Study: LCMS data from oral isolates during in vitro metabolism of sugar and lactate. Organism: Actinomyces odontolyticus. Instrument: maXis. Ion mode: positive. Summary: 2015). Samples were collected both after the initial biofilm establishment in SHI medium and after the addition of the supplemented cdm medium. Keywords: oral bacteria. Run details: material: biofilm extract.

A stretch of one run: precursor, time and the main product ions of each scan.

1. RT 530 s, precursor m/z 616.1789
strong (>30%): 557.1606 616.1747
medium (5-30%): 498.1429 543.1566 558.1661 559.1633 614.1795
weak (<5%): 287.1366 288.2353 299.1384 301.3281 311.2578 428.4598 483.4980 540.0233 554.1648 555.1058 555.1694 556.1677 577.7510 581.0803 602.1509

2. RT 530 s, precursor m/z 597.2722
strong (>30%): 597.2700
medium (5-30%): 267.1826 273.1162 281.9349 287.1450 297.1213 356.0929 391.1862 414.1791 463.2092 503.3372 508.1995 509.2112 521.2156 522.2214 523.2291 525.2524 551.3199 564.2312 567.2198 581.2435 589.8250

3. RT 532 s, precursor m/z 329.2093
strong (>30%): 289.1527 329.2102
medium (5-30%): 147.1196 186.0281 188.0258 218.8742 223.9557 229.0143 233.0921 237.0527 243.0461 247.8828 276.0081 284.9033 290.1530 293.1825 295.1999 310.0581 319.0977 327.2034 327.2268 327.2943

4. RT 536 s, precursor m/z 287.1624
strong (>30%): 287.1612
medium (5-30%): 109.1005 113.0583 120.0773 125.0944 127.9823 129.0743 135.0731 160.1411 169.0796 173.1040 178.9897 181.0993 185.0939 186.0987 219.0479 243.1803 245.0957 251.1795 251.2027 269.1880 270.1967

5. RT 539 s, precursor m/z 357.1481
strong (>30%): 357.1457
medium (5-30%): 133.9306 142.9993 168.9865 204.0873 205.0722 236.0640 240.1946 247.9817 260.0705 283.0888 295.1973 299.1693 312.0623 313.1777 313.2094 314.0130 314.1806 332.1929 341.2108 355.2009 355.3387

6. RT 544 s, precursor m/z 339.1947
strong (>30%): 107.9643 112.9927 133.0962 135.0025 145.1070 147.1149 183.9035 184.9467 186.9290 211.0025 224.9099 259.0702 337.2661 339.1937
medium (5-30%): 119.0828 133.9974 149.9842 158.9345 176.9348 213.9004 265.9413 283.1793

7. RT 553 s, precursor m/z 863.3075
strong (>30%): 242.2842 622.0325
medium (5-30%): 243.2851 244.3018 289.9371 290.0083 352.3358 357.1450 439.1244 477.9822 558.0153 580.1353 581.9966 621.8433 622.1163 622.9257 623.0276 714.9563 730.4340 814.3868
weak (<5%): 562.7238 606.7842

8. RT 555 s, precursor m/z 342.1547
strong (>30%): 163.0743 342.1530
medium (5-30%): 105.0341 106.0374 164.0793 284.1108 286.1804
weak (<5%): 125.0966 165.0796 172.1105 207.2038 212.1170 218.0712 231.1275 266.9744 287.1719 288.1936 299.2899 326.3014 327.1288 340.1934 340.2337

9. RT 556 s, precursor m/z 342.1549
strong (>30%): 105.0331 163.0749 342.1518
medium (5-30%): 106.0379 164.0802 284.1123 340.1928
weak (<5%): 116.0541 160.9707 163.1114 168.9347 170.0359 185.0062 196.1151 261.1500 280.9532 286.1026 286.1760 298.9800 318.9449 324.2838 329.0934

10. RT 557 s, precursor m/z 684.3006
strong (>30%): 342.1537 343.2237 365.1350
medium (5-30%): 284.1113 341.2068 342.2129 343.1496 344.2261 366.1367 367.1402 639.0931 656.1708
weak (<5%): 104.1076 285.1122 297.2139 302.1266 309.2806 315.0084 340.9168 407.2098 587.0345 643.9916

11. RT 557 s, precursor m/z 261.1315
strong (>30%): 151.0329 261.1306
medium (5-30%): 91.0532 123.9640 153.0759 163.0339 172.1178 179.9548 201.9747 203.1331 203.1814 207.0962 213.2402 215.1801 219.1363 220.0978 221.1455 227.1089 245.1924 259.2463 259.2880
weak (<5%): 204.1840

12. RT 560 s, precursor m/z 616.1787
strong (>30%): 557.1620 558.1685 616.1735
medium (5-30%): 133.0844 156.1020 177.0460 188.1023 241.1208 278.9120 286.9662 291.1958 309.1782 325.2178 327.2240 343.2043 447.0210 482.9991 497.1010 499.1512 540.0287 576.9092 613.3368
